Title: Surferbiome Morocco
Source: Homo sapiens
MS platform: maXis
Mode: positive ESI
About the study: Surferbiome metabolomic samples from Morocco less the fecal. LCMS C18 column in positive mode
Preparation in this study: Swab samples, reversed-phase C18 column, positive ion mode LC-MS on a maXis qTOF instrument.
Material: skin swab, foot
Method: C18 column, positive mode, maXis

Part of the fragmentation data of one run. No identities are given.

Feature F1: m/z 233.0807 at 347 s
mass/charge = 233.0800 217.2053 215.1487 215.1021 205.0958 197.0151 189.0668 188.1386 159.0477 139.0868 137.0570 133.0995 105.0305
Relative = 100 18 12 10 11 10 17 11 18 14 9 14 10

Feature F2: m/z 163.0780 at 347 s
mass/charge = 163.0794 146.1079 145.1005 145.0718 144.0679 106.0406 105.0361 99.0789 97.9936
Relative = 100 12 9 4 15 16 51 15 12

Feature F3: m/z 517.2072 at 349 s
mass/charge = 429.2387 352.1518 308.1273 307.1194 293.1510 255.2088 253.0761 213.1211 205.0303 204.0835 193.0883 188.1194 187.1500 184.0764 177.9704 174.1144 161.0797 157.1256 150.0698 149.0626 105.0333 104.1091
Relative = 9 10 12 20 10 11 9 9 9 10 27 10 9 36 14 10 10 9 9 100 18 18

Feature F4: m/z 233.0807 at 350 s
mass/charge = 233.0817 225.2091 218.0771 217.1885 217.1240 209.0718 206.1331 200.0764 198.0235 179.0060 177.1676 175.1467 173.1504 160.9863 142.8701 141.9852 121.1016 105.0365
Relative = 100 2 14 9 7 7 7 6 6 21 8 9 5 13 4 9 11 9

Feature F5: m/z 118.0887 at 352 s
mass/charge = 118.0887 92.9957
Relative = 100 22

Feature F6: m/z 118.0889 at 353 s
mass/charge = 118.0886 106.7406 100.0787 92.3146 86.4739 86.2116 77.8268
Relative = 100 14 4 7 13 10 1

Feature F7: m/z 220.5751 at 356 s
mass/charge = 219.0442 215.0311 212.9849 211.0629 209.0675 203.1759 200.0654 200.0092 199.0657 199.0208 197.0193 193.0040 179.0017 178.0925 172.1111 164.9707 160.9923 142.0659 130.0690 124.0597 105.0591 105.0339
Relative = 19 36 15 29 56 27 21 22 21 19 28 19 13 6 18 38 51 30 27 27 7 100

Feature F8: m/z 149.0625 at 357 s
mass/charge = 149.0625 147.0658 132.0101 130.0101 126.0470 107.0509 106.0418 105.0363
Relative = 100 1 3 4 5 1 6 31

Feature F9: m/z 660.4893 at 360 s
mass/charge = 660.4849 643.4633 627.3829 623.4252 600.4282 449.3103 425.2240 365.2678 365.1349 345.1795 339.1064 336.1332 241.1604 221.1347 200.1579 185.1258 183.1386 177.1114 174.1221 166.0880 133.0869 89.0653
Relative = 100 18 7 10 8 7 7 7 34 9 7 7 13 12 8 8 7 8 8 8 33 14

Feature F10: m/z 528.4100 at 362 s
mass/charge = 528.4135 511.3800 387.2166 369.1976 327.1699 315.1755 295.0724 279.1596 278.0812 259.1839 254.1426 243.1442 177.1124 176.1081 163.0781 157.0855 151.1092 144.1082 135.0835 133.0876 101.0054 89.0642
Relative = 100 83 24 37 25 26 23 23 22 22 23 24 41 29 38 23 24 24 26 43 25 43

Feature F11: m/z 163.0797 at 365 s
mass/charge = 163.0791 106.0389 105.0364
Relative = 100 3 66

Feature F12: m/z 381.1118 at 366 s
mass/charge = 381.1106 379.3133 379.1739 366.3099 360.2327 341.2148 336.2647 326.1750 321.2430 321.2110 303.9805 271.1801 266.9705 256.2229 247.1189 239.1501 225.1257 214.1409 133.0921 108.0858 107.0509 87.0423
Relative = 100 6 6 8 7 7 6 7 7 8 8 7 7 6 7 8 8 7 8 11 10 7

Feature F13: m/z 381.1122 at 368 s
mass/charge = 381.1107 369.1845 363.6632 363.2842 342.2220 281.0898 275.2415 258.2317 257.1786 245.0703 210.1542 201.1663 200.1526 195.1224 175.0193 173.1062 151.1116 149.1342 149.0444 134.0944 131.0867 109.1093
Relative = 100 9 8 7 9 9 10 9 8 8 7 7 8 10 8 11 8 9 7 8 10 8

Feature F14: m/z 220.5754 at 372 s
mass/charge = 219.0334 218.0860 216.0593 212.9876 209.0679 204.9819 199.0656 197.0150 183.0716 181.0011 178.9955 178.1136 172.1162 165.2056 160.9939 159.1053 149.1341 147.1212 123.1204 109.1071 106.0385 105.0340
Relative = 37 34 25 19 49 19 18 32 18 18 22 26 21 22 18 23 28 18 20 19 29 100

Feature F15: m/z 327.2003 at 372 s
mass/charge = 327.2018 308.2577 295.0874 291.1938 289.1502 286.9792 266.2305 228.0732 215.0203 199.0422 185.0251 171.0126 167.1171 167.0452 161.9538 149.0953 137.1314 135.0767 123.1226 115.0902 95.0854 91.0562
Relative = 100 23 18 18 19 19 22 20 17 24 32 36 18 19 21 18 21 17 19 18 28 25

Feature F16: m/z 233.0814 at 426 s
mass/charge = 233.0828 217.0804 216.1383 215.1283 201.1296 179.0036 147.0562
Relative = 100 10 9 15 20 20 18

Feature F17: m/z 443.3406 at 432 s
mass/charge = 443.3397 427.3232 409.3484 401.1443 391.2958 377.2100 345.1772 334.1246 289.2228 271.2423 270.2054 270.1564 261.1850 226.1857 211.1483 201.1294 183.1226 161.1326 137.1407 109.1061 103.0515 95.0854
Relative = 100 4 5 5 4 5 4 4 4 4 5 4 4 4 4 4 5 4 5 4 4 4

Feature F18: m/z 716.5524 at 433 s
mass/charge = 716.5489 714.7770 714.5427 667.9307 633.4508 601.4471 500.9276 406.2646 371.3008 312.2043 297.1774 292.2734 279.0535 265.2566 265.1621 244.1311 237.1621 227.1644 203.1842 198.1438 177.1158 133.0890
Relative = 100 19 19 16 17 16 18 16 19 20 19 16 16 17 16 17 22 19 16 17 28 22

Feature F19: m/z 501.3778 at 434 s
mass/charge = 501.3757 499.3615 491.3722 483.3646 427.3131 347.1928 347.1557 313.2798 265.1657 251.1348 248.1761 241.2016 229.0377 219.1174 216.1439 210.1193 169.1197 169.0964 133.0927 116.0753 109.0717 103.0575
Relative = 100 9 8 9 7 8 8 7 8 7 7 7 9 7 8 8 7 7 8 8 7 7

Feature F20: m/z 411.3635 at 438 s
mass/charge = 411.3634 395.3578 394.3565 392.3470 382.7817 369.2026 337.9065 313.2549 273.2583 253.1705 239.1773 225.1730 210.1191 196.1507 177.1251 177.1013 159.1151 119.0843 107.0795 105.0731 93.0761 85.1020
Relative = 100 15 15 35 18 16 18 20 22 17 17 20 16 16 15 17 16 16 15 15 17 16

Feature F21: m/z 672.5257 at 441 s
mass/charge = 672.5251 656.5050 655.5007 509.3268 399.2236 395.7835 360.1987 349.2607 337.1039 233.1749 219.1264 184.0761 166.1343 163.0778 141.1692 141.0889 137.1081 133.0882 119.1040 118.0995 117.0949 87.0497
Relative = 100 12 10 9 8 9 11 8 9 12 8 9 10 36 8 8 9 23 9 8 18 8

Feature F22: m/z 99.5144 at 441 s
mass/charge = 99.5147
Relative = 100

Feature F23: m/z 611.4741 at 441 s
mass/charge = 611.4701 609.3703 595.3881 593.4390 551.1984 487.3927 441.2485 430.3761 415.2598 385.3339 385.1856 365.0972 337.1082 313.3011 269.1478 253.0666 244.2212 177.1147 175.1204 137.1151 133.0870 127.1541
Relative = 59 32 30 39 34 30 31 28 32 31 31 28 41 27 28 29 30 82 28 33 100 28

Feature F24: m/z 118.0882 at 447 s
mass/charge = 118.0901 100.8376 94.7038 87.6162
Relative = 100 18 18 12

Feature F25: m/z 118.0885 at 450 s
mass/charge = 118.0887 96.1232 85.9514
Relative = 100 9 8

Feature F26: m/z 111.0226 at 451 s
mass/charge = 109.5144 108.5182 100.5115 99.5136 98.5136
Relative = 30 64 36 100 32

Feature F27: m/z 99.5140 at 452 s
mass/charge = 99.5146 97.0130 88.0056
Relative = 58 100 55

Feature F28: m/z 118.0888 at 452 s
mass/charge = 118.0889 115.9661 100.1124 93.9297 84.0035
Relative = 100 10 9 9 13

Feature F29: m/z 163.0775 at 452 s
mass/charge = 163.0801 147.1042 132.9663 116.9701 114.9622 112.0860 105.0364
Relative = 100 14 16 25 30 27 44

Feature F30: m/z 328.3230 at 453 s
mass/charge = 326.2035 313.2834 309.8622 299.1956 294.2852 285.2786 272.1694 267.2932 216.1614 177.1332 171.1369 170.1164 151.1141 139.1476 137.1336 130.0983 127.0778 111.0844 98.1037 95.0911 94.9439 87.0496
Relative = 77 66 88 68 88 100 89 82 65 96 73 81 96 77 88 82 96 81 92 88 73 93

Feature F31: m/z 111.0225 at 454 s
mass/charge = 100.0161 98.0998 98.0032 97.0140 88.0045 86.9421
Relative = 72 28 100 74 86 29

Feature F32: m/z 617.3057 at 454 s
mass/charge = 617.3061 615.4493 614.4189 597.3929 561.2570 541.3116 459.1862 452.7766 431.1227 427.3174 418.2964 410.3094 395.2458 337.1046 315.0938 251.1979 250.1467 177.1174 137.0406 134.9196 124.1149 117.0954
Relative = 100 29 25 18 19 17 17 21 20 17 19 17 22 20 30 20 19 17 31 17 19 19

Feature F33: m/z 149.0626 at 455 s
mass/charge = 149.0639 116.9724 106.0446 105.0361 83.9180
Relative = 100 8 8 19 7

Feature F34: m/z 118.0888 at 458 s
mass/charge = 118.0896 85.5942 79.3898
Relative = 100 16 12

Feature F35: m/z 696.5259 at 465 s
mass/charge = 696.5266 694.5195 694.4797 693.4249 679.4940 457.3307 454.3544 439.3629 366.1460 365.1325 316.3872 310.2885 309.2800 242.2959 237.1161 229.1370 227.1331 225.1166 216.0562 205.1126 137.0964 133.0865
Relative = 100 22 29 19 28 21 19 24 31 30 21 40 94 22 19 21 21 19 20 20 19 38

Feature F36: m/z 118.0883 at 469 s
mass/charge = 118.0890 87.9272 80.9204
Relative = 100 7 9

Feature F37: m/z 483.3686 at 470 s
mass/charge = 483.3695 481.3528 481.2675 465.3935 463.3776 445.3733 402.3792 329.2515 318.1931 311.8951 270.0975 227.1325 221.1406 197.1097 189.1186 187.1477 171.1052 133.0924 125.0990 111.1220 97.1039 95.0897
Relative = 100 23 7 5 5 9 5 5 5 5 5 7 6 5 5 5 14 7 7 5 14 9

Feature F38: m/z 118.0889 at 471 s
mass/charge = 118.1210 118.0873 118.0627 117.9663
Relative = 13 100 10 21

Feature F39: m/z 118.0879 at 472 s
mass/charge = 118.0886 91.7824 90.5506 77.2245
Relative = 100 16 14 16

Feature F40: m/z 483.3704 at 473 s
mass/charge = 483.3692 481.3572 481.2430 474.8656 465.3882 441.3903 411.3689 390.3054 362.2160 328.2784 309.1314 307.2643 245.1584 225.0063 199.1271 171.1029 155.1127 128.1152 125.1157 115.0773 95.0892 83.0896
Relative = 100 39 33 14 16 13 12 13 12 14 12 12 12 11 14 13 20 12 13 13 12 14

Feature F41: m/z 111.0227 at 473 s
mass/charge = 109.0219 101.0134 100.1163 99.9473 93.0724 89.0023 88.0056
Relative = 73 83 28 52 100 75 97

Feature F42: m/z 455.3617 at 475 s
mass/charge = 455.3594 453.3863 452.3823 448.7545 437.3379 427.3544 395.3304 326.2885 325.2959 239.2330 231.2120 223.1715 223.1465 188.1111 187.1499 187.0983 171.1057 149.0952 137.1327 107.0879 97.1027 95.0901
Relative = 100 26 27 29 32 27 32 28 56 22 24 30 22 23 44 23 24 24 33 36 34 42

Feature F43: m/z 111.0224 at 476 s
mass/charge = 100.0150 99.9494 98.9700 97.9542
Relative = 100 51 85 37

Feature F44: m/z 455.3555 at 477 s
mass/charge = 453.3793 453.3411 452.3692 439.3160 423.1117 413.2784 395.3354 395.2932 353.2380 325.2889 295.2345 271.1637 233.1323 205.1924 179.1816 173.1530 172.1265 167.0759 147.1188 131.0752 123.1188 107.0837
Relative = 56 57 68 58 50 51 43 47 42 100 43 44 43 44 43 49 41 41 67 45 44 48

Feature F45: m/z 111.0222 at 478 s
mass/charge = 107.0159 100.0149 98.0093 96.0804 89.0080 88.0056
Relative = 83 86 97 21 100 83

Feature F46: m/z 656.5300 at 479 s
mass/charge = 656.5305 654.4935 654.4749 621.4026 496.3464 409.2670 339.1093 338.1085 337.1100 331.1986 305.1529 264.1714 233.1796 195.0721 191.1935 175.1335 157.1255 155.1830 137.0591 117.0929 115.0760 81.0350
Relative = 100 33 43 32 35 36 31 51 47 32 41 31 40 34 44 58 36 32 33 49 49 37

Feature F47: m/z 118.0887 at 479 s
mass/charge = 118.0887 100.0805
Relative = 100 24

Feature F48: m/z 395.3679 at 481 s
mass/charge = 395.3685 393.3507 393.3152 379.1656 377.3274 369.2028 290.3053 255.2148 217.1971 211.1491 195.1269 189.1676 173.1345 159.1137 145.0999 137.1312 109.1049 109.0634 105.0700 95.0893 89.0660 83.0859
Relative = 100 54 24 26 29 19 23 18 26 18 39 21 19 35 23 19 18 20 23 25 18 19

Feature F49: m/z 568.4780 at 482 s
mass/charge = 568.4757 551.4543 308.1916 272.8846 251.0999 225.1104 205.1921 197.1570 196.1339 194.0903 177.1157 165.1286 164.1568 137.0962 135.1221 130.1617 130.0710 127.1090 121.1033 115.0775 108.0850 99.0846
Relative = 100 62 35 33 31 42 34 31 35 34 67 31 40 34 43 34 37 32 34 34 71 32

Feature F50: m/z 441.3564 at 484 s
mass/charge = 441.3548 439.3559 438.3503 425.3370 423.3582 422.3510 421.3679 405.3831 397.3450 269.2322 245.1942 229.1759 213.1237 192.1842 179.1442 173.1371 151.0725 149.0635 133.1038 109.1028 105.0731 95.0873
Relative = 100 14 19 7 7 8 8 7 7 7 6 6 6 7 6 8 6 6 9 10 6 6

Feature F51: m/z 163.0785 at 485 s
mass/charge = 163.0758 105.0350 74.9392
Relative = 100 67 27

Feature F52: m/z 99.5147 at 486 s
mass/charge = 97.0095 89.0041 88.0055 75.9095
Relative = 64 52 60 100

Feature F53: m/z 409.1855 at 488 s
mass/charge = 407.3674 407.2948 393.3460 313.2235 281.2227 272.2481 242.1844 219.2086 217.2001 204.0918 203.2153 190.0819 176.2296 173.1233 172.1179 159.1227 131.9733 128.1444 123.1159 117.0568 116.0571 93.0359
Relative = 19 15 21 18 22 14 13 15 15 57 17 15 15 39 100 16 15 15 15 15 29 15

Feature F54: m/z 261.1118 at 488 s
mass/charge = 258.8193 245.1415 243.1691 228.1330 201.0730 184.1057 178.0392 165.1671 160.1298 155.1062 99.0867
Relative = 40 93 64 31 43 48 67 100 42 76 36

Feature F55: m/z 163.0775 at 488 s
mass/charge = 158.9848 148.9714 105.0358
Relative = 42 43 100

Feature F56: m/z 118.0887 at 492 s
mass/charge = 118.0876 104.0203 83.8706
Relative = 100 20 6

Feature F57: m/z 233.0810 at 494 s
mass/charge = 233.0797 196.9144 167.1864 158.9873 157.9913 156.9934 149.1704 137.1313 131.9779 101.0633 97.1041
Relative = 100 7 6 7 1 14 6 7 7 9 9

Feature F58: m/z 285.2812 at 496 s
mass/charge = 267.2725 251.1695 249.1886 237.2110 220.8629 209.1206 201.2111 187.1771 175.0546 171.1343 167.1401 163.1119 137.1639 111.0844 109.1008 103.0757 98.1077 97.1089 95.0853 85.1095 84.0163 81.0725
Relative = 70 75 61 81 71 78 77 65 94 74 61 70 100 88 61 91 88 84 93 68 68 100

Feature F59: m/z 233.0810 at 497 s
mass/charge = 233.0830 215.1807 215.1340 204.1147 200.8956 175.0837 79.8974
Relative = 100 7 13 7 8 8 7

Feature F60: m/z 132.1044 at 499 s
mass/charge = 132.1041 117.9547 116.9788 115.9661 112.0208 111.0226 100.9655 100.0130 88.0018 87.1016 86.0990
Relative = 100 8 7 9 22 10 3 7 9 9 65
